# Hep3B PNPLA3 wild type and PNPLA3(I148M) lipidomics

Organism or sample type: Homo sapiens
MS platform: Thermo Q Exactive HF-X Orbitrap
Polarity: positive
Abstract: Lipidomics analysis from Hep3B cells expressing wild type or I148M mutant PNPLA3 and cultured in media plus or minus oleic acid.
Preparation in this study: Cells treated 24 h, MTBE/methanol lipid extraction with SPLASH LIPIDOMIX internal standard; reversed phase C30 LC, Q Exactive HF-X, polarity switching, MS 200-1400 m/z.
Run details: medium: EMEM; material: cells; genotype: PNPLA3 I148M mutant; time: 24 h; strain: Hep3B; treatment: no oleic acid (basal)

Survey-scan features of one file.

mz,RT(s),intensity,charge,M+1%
1365.0849,864,8.9e5,-,-
858.6689,864,6.4e5,-,-
798.6278,864,6.1e5,-,-
890.6341,865,1.7e6,1,57
1391.1053,865,1.2e6,1,95
1552.2126,865,9.7e5,-,-
624.5551,865,9.7e5,1,63
1417.1200,865,7.7e5,-,-
833.6507,866,6.5e6,1,58
762.6819,866,1.6e6,-,-
810.6790,866,1.1e6,-,-
828.5751,866,9.0e5,-,-
1518.1442,866,8.8e5,1,101
758.6055,866,5.9e5,-,-
230.1237,866,5.2e5,-,-
788.5491,867,3.0e6,-,-
1560.1928,867,1.8e6,1,93
1602.2374,867,1.2e6,-,-
818.6427,867,9.8e5,-,-
1094.7539,867,8.3e5,-,-
788.7745,867,7.4e5,-,-
791.6667,867,5.5e5,-,-
1508.1609,868,2.1e6,1,114
1551.2113,868,1.5e6,-,-
830.6477,868,1.2e6,-,-
789.0163,868,8.8e5,-,-
1418.1230,868,7.9e5,-,-
798.0921,868,7.8e5,-,-
302.7896,868,6.5e5,-,-
788.2323,868,6.1e5,-,-
1204.4069,868,5.2e5,-,-
1534.1773,868,6.2e6,1,98
1492.1308,868,5.0e6,1,107
808.6656,868,3.2e6,1,57
1577.2298,868,3.0e6,1,55
784.5212,868,5.7e5,-,-
1556.1579,869,1.1e6,1,96
1568.1644,869,9.4e5,-,-
1514.1137,869,7.3e5,-,-
752.5676,869,6.6e5,-,-
